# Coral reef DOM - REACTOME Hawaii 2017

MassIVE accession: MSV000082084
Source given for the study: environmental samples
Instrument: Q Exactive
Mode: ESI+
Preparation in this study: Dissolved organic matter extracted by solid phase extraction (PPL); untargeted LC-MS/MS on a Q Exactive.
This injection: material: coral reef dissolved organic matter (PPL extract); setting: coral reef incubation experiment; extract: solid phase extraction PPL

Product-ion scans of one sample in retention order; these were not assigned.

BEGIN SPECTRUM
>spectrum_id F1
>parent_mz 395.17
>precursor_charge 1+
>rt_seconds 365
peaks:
395.173   999
377.159   779
331.154   759
359.149   538
313.142   516
285.148   443
271.133   425
303.159   406
349.164   397
229.122   389
335.146   339
317.139   301
299.128   300
161.096   298
341.139   298
187.111   294
225.128   292
243.138   288
257.118   284
215.107   280
135.081   270
145.101   250
173.096   250
211.112   246
289.143   245
107.085   241
123.080   234
189.091   229
END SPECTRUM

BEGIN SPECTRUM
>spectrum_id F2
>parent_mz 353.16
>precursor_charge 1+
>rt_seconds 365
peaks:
353.158   999
335.148   691
229.122   541
289.143   541
307.153   489
317.138   476
243.138   467
271.133   453
159.117   384
275.127   380
177.127   333
247.132   325
187.112   292
177.092   286
145.102   286
173.096   281
261.149   273
123.081   264
215.107   261
257.117   260
133.101   257
201.091   254
201.127   253
161.096   248
203.107   247
119.085   243
215.143   241
189.128   240
END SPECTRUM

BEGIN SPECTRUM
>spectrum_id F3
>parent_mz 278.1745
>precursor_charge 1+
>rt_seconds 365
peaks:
278.175   999
81.070   624
109.065   347
170.118   183
152.107   114
79.054   87
107.086   62
153.091   43
126.091   31
110.060   31
125.096   24
124.112   23
111.044   21
232.169   21
END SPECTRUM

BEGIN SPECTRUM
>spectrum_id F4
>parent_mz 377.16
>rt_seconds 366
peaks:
377.158   999
359.149   368
331.154   353
313.143   270
285.148   233
271.132   208
267.138   197
299.127   175
341.140   165
317.138   162
359.187   152
253.123   150
229.121   148
99.044   145
225.127   143
341.173   142
243.139   141
239.143   136
295.132   135
123.080   135
109.065   127
211.112   126
83.049   124
189.091   121
269.153   120
257.153   120
213.127   118
119.085   116
END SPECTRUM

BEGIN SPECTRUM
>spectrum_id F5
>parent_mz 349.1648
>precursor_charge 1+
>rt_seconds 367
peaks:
349.164   999
331.154   666
285.148   519
303.158   448
313.143   352
257.153   351
171.117   274
271.132   260
243.138   246
225.128   232
197.133   218
289.144   197
239.143   197
229.123   193
303.121   185
267.137   181
164.070   177
157.101   171
215.107   169
201.090   168
187.112   168
173.096   167
109.065   163
161.096   157
331.118   154
185.096   154
183.117   149
211.111   149
END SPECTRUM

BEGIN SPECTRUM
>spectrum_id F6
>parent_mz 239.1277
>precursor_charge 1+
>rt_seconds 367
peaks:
125.096   999
85.029   959
137.096   929
221.117   774
179.107   738
239.127   628
161.096   548
107.086   480
95.086   467
97.065   458
139.075   445
194.118   397
163.075   373
203.107   322
197.117   306
121.065   299
193.123   259
153.091   240
155.107   216
181.086   193
113.096   186
109.065   183
111.044   156
93.070   153
83.049   153
151.112   148
133.101   143
123.044   138
END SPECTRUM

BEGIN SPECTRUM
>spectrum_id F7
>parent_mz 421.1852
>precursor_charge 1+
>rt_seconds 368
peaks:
357.170   999
403.182   917
385.164   909
297.147   722
339.161   687
99.044   654
375.184   632
325.143   627
173.097   620
311.164   600
403.136   554
329.174   523
183.117   519
343.155   509
301.142   458
283.133   437
269.153   436
121.065   434
107.085   433
81.070   421
269.118   418
227.107   413
199.111   411
145.101   409
161.096   404
119.086   403
93.070   399
213.127   395
END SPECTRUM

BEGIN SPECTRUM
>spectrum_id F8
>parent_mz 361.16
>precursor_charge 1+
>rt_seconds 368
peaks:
129.018   999
185.081   497
361.165   274
343.155   142
315.159   105
297.148   93
269.153   62
325.144   62
157.013   54
301.144   52
255.138   51
107.085   48
139.003   45
81.070   45
241.122   44
95.086   43
157.102   43
199.112   42
283.132   42
237.128   41
145.101   40
251.143   40
223.111   39
121.101   38
171.117   38
183.117   38
227.107   38
105.070   37
END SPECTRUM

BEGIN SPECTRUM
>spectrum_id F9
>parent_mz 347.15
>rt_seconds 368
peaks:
347.148   999
301.143   350
329.138   300
329.175   265
255.138   224
301.180   200
283.167   195
311.164   189
283.136   182
241.124   179
157.102   167
187.112   157
227.107   157
195.117   156
119.085   152
199.112   152
185.133   145
287.129   145
93.070   143
197.133   141
237.128   140
227.143   135
269.154   132
107.085   131
145.101   131
213.127   129
201.091   127
159.117   121
END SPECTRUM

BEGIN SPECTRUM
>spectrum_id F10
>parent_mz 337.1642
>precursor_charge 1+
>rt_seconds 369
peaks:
337.165   999
319.154   831
273.149   698
301.143   535
245.154   492
231.138   410
291.159   386
255.138   370
277.144   337
133.101   318
259.132   315
173.096   304
157.101   301
245.117   295
227.143   291
145.101   287
203.108   286
171.117   281
189.091   280
185.133   275
175.112   273
213.127   259
217.123   254
159.117   252
149.096   251
107.086   246
187.112   245
161.096   241
END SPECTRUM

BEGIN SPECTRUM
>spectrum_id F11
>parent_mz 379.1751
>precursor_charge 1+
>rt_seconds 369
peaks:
379.175   999
361.164   522
343.155   435
315.159   417
297.148   338
301.143   309
333.170   284
255.138   277
269.154   246
283.133   234
173.096   198
241.122   195
273.114   194
213.127   191
119.085   190
259.132   189
361.127   187
287.164   184
199.112   180
319.155   180
273.146   175
227.107   168
227.143   165
229.122   163
159.117   159
171.117   158
95.086   157
197.133   155
END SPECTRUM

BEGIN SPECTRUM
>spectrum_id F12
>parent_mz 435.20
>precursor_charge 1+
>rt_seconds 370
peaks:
353.175   999
417.201   913
371.149   811
399.180   774
371.186   726
417.151   700
357.170   665
389.159   650
227.107   635
325.142   602
325.180   594
241.122   581
389.198   558
83.049   527
343.155   520
189.090   518
135.080   504
217.087   489
147.081   480
265.123   475
209.132   470
375.142   466
311.127   458
215.108   449
195.117   317
283.132   301
109.065   296
297.148   291
END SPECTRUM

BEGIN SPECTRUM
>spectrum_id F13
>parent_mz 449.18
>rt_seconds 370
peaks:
449.184   999
447.347   264
431.169   207
413.199   189
199.112   187
385.164   180
237.127   167
119.086   162
371.147   154
123.080   152
121.065   146
157.102   143
135.081   142
195.118   138
161.097   134
175.076   121
343.157   121
311.129   121
133.101   115
325.146   110
109.065   86
147.081   85
329.138   85
105.070   83
395.188   83
177.090   83
83.049   83
353.177   77
END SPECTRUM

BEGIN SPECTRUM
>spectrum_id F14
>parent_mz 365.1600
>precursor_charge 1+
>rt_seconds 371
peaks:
365.160   999
347.149   558
301.143   489
319.154   460
329.138   408
255.138   330
241.123   310
347.188   309
273.149   307
287.128   270
259.134   254
329.176   250
213.128   240
227.108   219
171.117   214
283.133   204
231.138   198
301.179   197
305.139   194
157.102   192
199.113   190
245.154   189
215.107   187
217.122   185
333.138   185
227.144   183
175.112   183
185.133   178
END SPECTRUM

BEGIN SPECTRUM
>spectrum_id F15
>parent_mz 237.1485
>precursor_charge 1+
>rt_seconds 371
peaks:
237.148   999
159.117   310
181.086   165
219.138   124
177.127   110
163.076   106
135.080   73
109.065   68
131.085   67
133.101   63
121.065   58
189.164   55
137.060   51
177.091   48
139.075   48
93.070   47
99.044   44
119.086   43
191.107   42
149.096   42
107.086   41
121.101   37
173.133   35
81.070   35
161.096   35
151.076   35
105.070   35
145.101   31
END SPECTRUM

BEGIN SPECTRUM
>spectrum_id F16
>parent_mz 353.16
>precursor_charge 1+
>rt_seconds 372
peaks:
353.159   999
335.149   949
289.143   794
317.138   706
229.123   628
243.138   574
275.127   552
307.154   541
293.137   505
133.101   488
119.085   484
271.132   474
159.117   467
107.086   464
173.097   448
187.112   443
247.132   424
145.101   400
261.148   392
317.174   379
257.117   355
147.117   354
159.080   351
109.065   346
135.081   343
165.091   336
175.112   332
321.134   328
END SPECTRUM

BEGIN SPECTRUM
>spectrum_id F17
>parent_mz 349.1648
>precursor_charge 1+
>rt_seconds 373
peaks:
349.164   999
331.154   731
303.159   535
285.148   533
257.154   323
243.137   302
313.143   293
157.101   243
271.133   238
289.144   224
145.101   218
239.143   217
197.132   217
183.117   214
225.127   213
215.106   209
171.117   200
257.116   196
107.086   184
187.112   183
150.055   178
173.097   177
331.117   176
169.101   175
243.102   174
229.123   173
199.112   172
303.122   171
END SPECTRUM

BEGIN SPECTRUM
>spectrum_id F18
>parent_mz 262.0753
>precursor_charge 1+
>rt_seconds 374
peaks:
262.076   999
234.081   419
217.055   27
219.057   16
165.023   13
END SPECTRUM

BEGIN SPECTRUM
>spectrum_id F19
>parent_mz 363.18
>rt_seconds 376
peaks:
363.181   999
299.163   781
345.171   733
317.174   575
327.159   508
345.134   399
271.169   372
299.127   353
281.154   353
215.107   308
257.155   297
285.148   288
173.096   280
171.116   275
289.180   258
303.158   250
229.123   249
318.168   242
243.137   242
119.086   234
157.101   231
253.159   228
81.070   222
271.133   219
183.117   216
197.133   213
317.137   212
253.122   206
END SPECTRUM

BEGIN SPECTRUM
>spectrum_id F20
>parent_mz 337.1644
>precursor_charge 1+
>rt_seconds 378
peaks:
337.164   999
319.154   788
273.149   631
291.159   529
231.138   474
245.154   438
301.143   422
259.133   401
213.127   369
217.122   367
255.138   366
171.117   342
157.101   339
145.101   302
227.143   295
133.101   292
159.117   292
185.133   283
105.070   272
245.116   270
203.107   268
119.086   255
229.158   254
107.086   244
121.065   242
173.096   242
291.123   234
273.114   232
END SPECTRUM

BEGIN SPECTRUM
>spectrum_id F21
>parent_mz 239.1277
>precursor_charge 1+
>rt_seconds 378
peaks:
125.096   999
85.029   870
137.096   802
221.117   678
239.128   621
179.107   606
161.096   449
95.086   429
107.086   425
194.118   355
163.076   344
97.065   331
139.075   317
203.107   298
197.118   293
121.065   275
153.091   228
155.107   226
181.086   166
133.101   165
193.122   157
109.065   152
113.096   150
109.101   150
175.112   141
151.111   141
111.044   139
93.070   118
END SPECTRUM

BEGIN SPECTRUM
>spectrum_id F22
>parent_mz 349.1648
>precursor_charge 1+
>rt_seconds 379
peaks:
349.164   999
331.155   519
303.159   433
285.149   427
313.143   347
243.138   321
257.154   300
271.133   262
289.143   239
157.101   212
145.102   192
331.117   185
183.117   185
197.132   179
225.128   179
215.107   172
119.086   168
229.122   165
217.123   165
267.139   158
171.117   158
313.179   157
257.117   157
161.096   157
239.143   153
211.112   153
135.081   151
159.117   148
END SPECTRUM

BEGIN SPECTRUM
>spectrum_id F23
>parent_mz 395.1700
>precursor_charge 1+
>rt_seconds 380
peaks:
395.174   999
377.157   725
331.154   704
271.132   613
359.148   613
317.138   600
313.142   487
299.128   457
285.148   450
303.158   432
377.204   427
225.127   420
349.165   414
257.117   413
109.065   392
187.112   359
211.111   359
215.107   354
171.117   346
335.149   340
199.111   332
243.138   331
173.096   329
191.107   326
229.122   325
239.143   316
133.101   314
289.144   312
END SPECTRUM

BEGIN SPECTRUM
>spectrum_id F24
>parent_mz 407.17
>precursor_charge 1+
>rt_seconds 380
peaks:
117.055   999
407.169   828
389.157   224
343.154   208
361.164   167
241.121   144
329.137   142
315.159   141
89.060   130
371.149   123
133.086   118
297.147   117
283.133   109
389.199   107
311.127   102
147.081   99
301.143   98
255.138   98
173.096   96
343.191   96
197.133   93
325.144   93
283.169   92
199.112   88
211.148   86
145.101   86
271.134   85
297.184   85
END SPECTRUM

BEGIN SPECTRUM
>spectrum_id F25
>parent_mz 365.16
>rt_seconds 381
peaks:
365.158   999
301.143   404
347.148   389
319.154   300
347.185   281
329.138   272
287.128   243
255.138   233
301.179   226
259.133   220
273.148   216
241.123   215
283.133   204
171.117   199
329.176   195
187.112   187
213.127   186
203.107   175
305.136   172
287.164   172
227.107   170
199.113   167
159.117   167
283.169   162
185.132   161
145.101   157
173.096   156
95.086   147
END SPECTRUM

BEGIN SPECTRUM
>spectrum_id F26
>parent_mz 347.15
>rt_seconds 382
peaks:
347.148   999
329.175   361
301.143   280
329.138   273
283.169   269
301.180   235
241.123   220
283.134   214
255.139   181
311.164   171
171.117   167
185.096   144
157.102   143
173.097   143
159.081   140
273.149   139
227.143   138
269.118   137
287.164   137
119.086   134
189.092   134
121.102   133
195.117   131
311.129   131
241.159   129
187.112   122
197.133   120
213.128   120
END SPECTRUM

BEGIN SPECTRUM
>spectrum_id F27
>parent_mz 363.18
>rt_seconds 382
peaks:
363.181   999
345.170   684
299.164   494
327.159   451
317.175   312
117.055   300
171.117   295
243.138   288
271.168   269
257.153   263
239.143   260
345.133   236
299.128   234
317.139   232
211.148   230
271.136   228
197.132   224
173.096   223
285.148   219
303.158   219
257.116   210
159.117   204
225.128   197
107.086   195
199.112   194
229.123   194
281.153   193
303.122   187
END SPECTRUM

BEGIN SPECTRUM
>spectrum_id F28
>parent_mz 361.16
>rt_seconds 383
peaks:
129.018   999
185.081   458
361.165   316
343.155   111
297.148   88
315.159   86
177.127   79
269.154   65
157.012   60
255.139   52
325.143   46
287.164   40
107.049   39
241.122   39
343.117   39
237.127   39
93.070   39
171.117   38
209.133   36
301.144   35
283.132   34
145.101   34
215.107   34
119.086   32
187.112   32
315.197   31
195.117   31
133.101   31
END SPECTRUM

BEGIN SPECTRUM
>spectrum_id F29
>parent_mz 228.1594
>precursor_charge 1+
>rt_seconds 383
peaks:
196.133   999
114.055   905
129.055   255
101.060   216
83.086   191
228.158   189
86.060   182
100.112   151
182.190   90
168.138   62
END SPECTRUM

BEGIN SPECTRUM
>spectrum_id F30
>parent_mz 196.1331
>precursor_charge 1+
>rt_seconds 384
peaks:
114.055   999
196.134   514
86.060   436
83.086   310
178.123   276
168.138   166
136.076   101
96.044   46
122.060   35
END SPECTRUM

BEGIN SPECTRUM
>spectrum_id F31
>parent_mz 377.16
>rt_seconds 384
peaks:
377.159   999
331.153   554
359.149   389
313.142   278
285.148   232
295.133   225
359.187   224
267.137   184
341.138   180
299.128   168
173.096   143
331.190   128
183.117   128
253.122   124
269.153   124
229.122   123
257.154   120
313.179   119
317.139   119
295.169   117
123.080   117
171.117   117
119.085   116
215.107   113
271.132   113
201.127   111
185.132   110
107.085   108
END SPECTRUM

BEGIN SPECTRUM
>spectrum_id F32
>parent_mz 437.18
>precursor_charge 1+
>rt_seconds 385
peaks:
437.179   999
373.166   312
419.170   306
109.065   281
401.159   251
327.160   245
355.153   227
267.138   216
313.143   212
225.127   206
383.186   192
157.101   191
391.175   189
105.070   188
187.111   186
295.133   185
135.081   179
145.101   176
253.123   176
217.123   172
215.107   170
121.064   165
355.192   156
161.096   113
171.117   112
119.086   110
227.108   110
185.132   110
END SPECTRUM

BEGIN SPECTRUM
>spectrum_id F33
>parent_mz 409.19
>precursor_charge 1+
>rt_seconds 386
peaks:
409.189   999
391.177   937
345.169   673
373.165   670
299.164   632
327.160   596
285.149   550
171.116   546
313.143   541
271.133   505
229.123   482
153.103   474
267.138   470
95.086   463
161.097   446
257.117   443
197.133   433
363.181   431
133.101   427
123.081   426
83.049   413
159.081   410
109.065   407
157.102   397
119.086   390
173.097   381
138.091   377
191.107   371
END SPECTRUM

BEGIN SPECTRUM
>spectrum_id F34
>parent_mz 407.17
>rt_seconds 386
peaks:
407.168   999
389.157   328
343.154   299
389.204   235
283.133   230
361.164   215
371.147   214
255.138   210
109.065   204
157.101   191
301.143   188
269.117   187
325.144   187
329.139   186
107.086   185
343.192   180
269.152   169
347.149   162
297.148   160
375.148   159
121.101   158
171.117   158
161.096   154
119.085   152
325.181   151
145.101   150
201.091   149
311.128   148
END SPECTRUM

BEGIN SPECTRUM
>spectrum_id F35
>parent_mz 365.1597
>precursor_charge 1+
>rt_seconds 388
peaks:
365.159   999
347.149   639
301.143   490
329.138   458
241.122   376
273.149   364
347.187   363
319.154   347
287.128   339
259.132   330
283.133   316
157.101   292
199.112   281
171.116   280
213.128   273
245.116   266
329.174   266
305.138   263
311.195   262
173.097   255
255.138   254
301.179   251
217.122   246
145.101   241
159.117   231
283.169   226
119.086   225
227.108   223
END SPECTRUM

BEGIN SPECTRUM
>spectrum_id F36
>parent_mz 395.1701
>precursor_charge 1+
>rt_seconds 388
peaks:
395.173   999
377.160   640
331.154   590
359.149   530
285.149   495
317.139   449
313.144   425
271.132   394
299.128   382
257.116   369
145.102   365
243.139   321
349.165   306
257.153   300
171.117   298
197.133   297
191.107   292
161.096   290
229.123   289
147.081   288
215.107   281
303.123   270
303.158   260
159.117   257
187.112   253
253.123   250
119.086   250
173.097   243
END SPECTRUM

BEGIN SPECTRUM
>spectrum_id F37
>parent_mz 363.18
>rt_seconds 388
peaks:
363.180   999
345.170   578
299.163   397
327.159   393
317.175   296
257.153   261
317.138   257
271.133   243
285.148   235
345.133   220
281.153   210
243.139   201
229.122   200
215.107   193
173.096   193
225.127   189
257.117   187
271.169   175
299.128   173
119.086   172
303.159   170
199.112   169
239.106   167
253.159   167
197.133   164
331.116   163
159.117   163
157.101   162
END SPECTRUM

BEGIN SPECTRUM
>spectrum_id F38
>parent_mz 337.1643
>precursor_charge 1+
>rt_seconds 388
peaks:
337.163   999
319.154   847
273.149   665
291.159   477
301.143   461
217.122   400
171.117   385
231.138   379
259.134   377
245.154   368
213.127   330
185.133   328
119.086   300
255.139   296
145.101   287
157.102   287
227.143   283
199.112   264
161.096   248
187.112   234
173.096   232
203.107   230
189.092   225
319.117   219
187.149   217
241.122   217
159.117   216
95.049   211
END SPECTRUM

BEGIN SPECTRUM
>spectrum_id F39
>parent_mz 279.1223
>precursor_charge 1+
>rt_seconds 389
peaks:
165.055   999
279.123   408
121.029   201
149.023   144
123.080   124
261.146   123
261.112   123
173.096   102
219.057   101
219.102   84
233.117   83
201.127   80
99.044   75
215.107   70
201.091   70
121.065   70
233.154   65
219.138   65
177.091   63
119.086   63
187.112   62
262.143   61
81.070   60
145.101   59
163.076   59
191.107   57
215.143   57
159.117   56
END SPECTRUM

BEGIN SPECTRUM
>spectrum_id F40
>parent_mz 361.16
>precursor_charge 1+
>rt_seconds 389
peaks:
129.018   999
185.081   449
361.164   379
315.158   104
343.154   100
297.148   93
157.013   75
269.153   66
255.138   53
325.144   49
117.066   49
209.133   47
301.143   47
157.101   40
241.159   37
171.117   36
183.117   36
177.128   36
107.086   35
199.113   34
135.077   34
343.191   34
139.002   33
211.112   33
133.101   32
121.101   32
241.123   32
237.128   31
END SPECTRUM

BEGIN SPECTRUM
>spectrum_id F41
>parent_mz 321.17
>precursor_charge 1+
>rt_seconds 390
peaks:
321.169   999
303.158   609
257.153   375
275.164   372
303.122   306
285.148   272
243.137   270
257.117   265
145.101   258
275.128   247
119.086   237
229.122   235
201.127   234
157.102   227
159.117   213
135.080   211
261.147   208
133.102   194
215.143   189
117.102   181
245.128   179
215.107   171
261.112   169
129.018   168
197.132   165
173.096   165
175.112   164
177.091   162
END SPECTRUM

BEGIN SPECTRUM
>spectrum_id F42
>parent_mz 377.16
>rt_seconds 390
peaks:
377.158   999
313.142   298
331.154   290
359.155   289
359.186   206
285.148   196
341.139   175
267.138   166
299.128   155
171.117   139
243.138   135
271.133   135
295.169   132
295.132   130
313.179   130
225.128   128
211.112   124
317.138   121
145.101   119
157.102   118
159.117   117
271.168   115
117.055   112
331.190   109
257.153   108
229.122   107
253.122   107
341.175   107
END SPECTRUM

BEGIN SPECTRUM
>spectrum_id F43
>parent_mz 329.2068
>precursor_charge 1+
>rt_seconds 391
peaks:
311.196   999
117.066   660
177.128   502
135.076   364
100.039   314
135.117   296
93.070   253
238.086   175
107.086   164
194.154   162
294.170   159
79.054   152
95.086   149
293.186   132
89.071   125
159.117   119
311.163   116
81.070   114
312.182   110
195.138   108
119.086   107
212.165   103
91.055   95
107.049   95
149.133   93
159.077   92
133.101   87
255.138   86
END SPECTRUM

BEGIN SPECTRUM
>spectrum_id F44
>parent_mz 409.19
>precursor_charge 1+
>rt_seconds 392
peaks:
409.190   999
345.170   570
391.178   488
285.148   467
373.162   433
331.154   416
107.086   352
327.158   335
145.061   297
123.080   289
313.143   289
173.096   279
177.091   275
119.085   274
135.081   274
187.112   270
161.096   264
203.106   264
211.111   264
391.136   262
185.096   254
109.065   249
257.118   244
199.111   241
253.122   240
157.101   237
271.133   237
145.101   236
END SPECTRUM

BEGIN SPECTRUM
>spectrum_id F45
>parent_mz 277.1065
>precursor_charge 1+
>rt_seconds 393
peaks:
245.081   999
97.028   114
115.039   89
217.086   85
217.123   60
277.107   58
231.138   53
203.071   53
213.055   50
259.132   46
259.096   39
175.076   38
172.097   36
171.117   36
119.085   34
185.132   32
189.128   31
131.085   31
157.101   30
END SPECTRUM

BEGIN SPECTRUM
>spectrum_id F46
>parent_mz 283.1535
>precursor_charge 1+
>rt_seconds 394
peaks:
181.086   999
223.133   904
265.143   776
107.086   587
125.096   560
113.060   542
225.112   532
283.154   487
205.123   469
181.122   460
111.081   348
163.112   332
247.133   326
207.102   307
177.128   245
153.091   234
123.080   233
165.091   232
119.086   225
129.055   221
219.137   208
111.044   207
137.097   192
147.081   182
97.065   181
161.096   180
195.139   178
135.117   175
END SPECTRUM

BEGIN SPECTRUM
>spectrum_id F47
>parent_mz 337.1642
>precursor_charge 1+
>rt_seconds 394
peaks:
337.164   999
319.154   836
273.149   813
291.160   553
301.144   496
259.133   381
175.112   380
255.138   376
231.101   375
245.154   366
171.117   365
231.138   354
213.128   350
159.117   343
185.133   323
173.096   298
227.143   293
277.143   289
245.117   285
107.086   270
133.101   269
199.112   260
217.122   258
105.070   250
291.123   243
191.107   239
161.097   238
157.102   231
END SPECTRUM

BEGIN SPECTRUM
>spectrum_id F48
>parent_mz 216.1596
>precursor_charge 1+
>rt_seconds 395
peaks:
184.133   999
121.101   393
139.112   335
138.128   149
149.096   109
81.070   96
93.070   90
156.138   80
97.101   77
84.081   58
97.065   52
166.123   48
95.085   46
131.086   45
102.091   45
107.085   42
167.107   37
111.117   37
79.054   33
END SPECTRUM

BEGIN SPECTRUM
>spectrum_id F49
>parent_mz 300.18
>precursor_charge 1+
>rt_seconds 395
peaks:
283.154   999
265.143   346
223.133   345
225.112   243
181.086   201
155.107   173
207.102   98
107.086   95
113.060   84
181.122   77
205.122   68
247.132   61
125.096   52
113.096   51
123.081   50
153.091   45
139.039   40
165.091   39
219.138   38
163.112   38
137.097   34
195.138   33
111.081   33
189.091   32
177.128   32
END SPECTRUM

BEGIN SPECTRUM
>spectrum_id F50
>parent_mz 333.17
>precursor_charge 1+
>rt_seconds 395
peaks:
333.171   999
315.159   961
287.164   664
269.154   646
171.117   428
157.101   402
273.149   383
213.127   362
315.122   351
287.128   343
297.148   338
255.136   330
269.119   318
107.086   312
197.132   310
241.123   282
185.096   276
183.117   270
273.114   254
209.133   253
185.133   250
241.159   249
145.101   244
227.107   239
199.112   237
173.096   233
315.196   229
105.070   226
END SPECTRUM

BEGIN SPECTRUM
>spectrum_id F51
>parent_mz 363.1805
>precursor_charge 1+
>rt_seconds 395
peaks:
363.181   999
345.170   616
299.164   453
317.175   388
327.159   378
285.148   349
123.044   337
257.153   268
225.128   244
345.133   230
239.144   229
171.117   217
199.112   215
317.138   211
271.170   208
243.137   202
81.070   201
299.127   199
157.101   192
346.205   191
303.159   186
173.096   183
215.107   181
257.118   178
107.086   178
119.085   176
135.078   176
201.090   173
END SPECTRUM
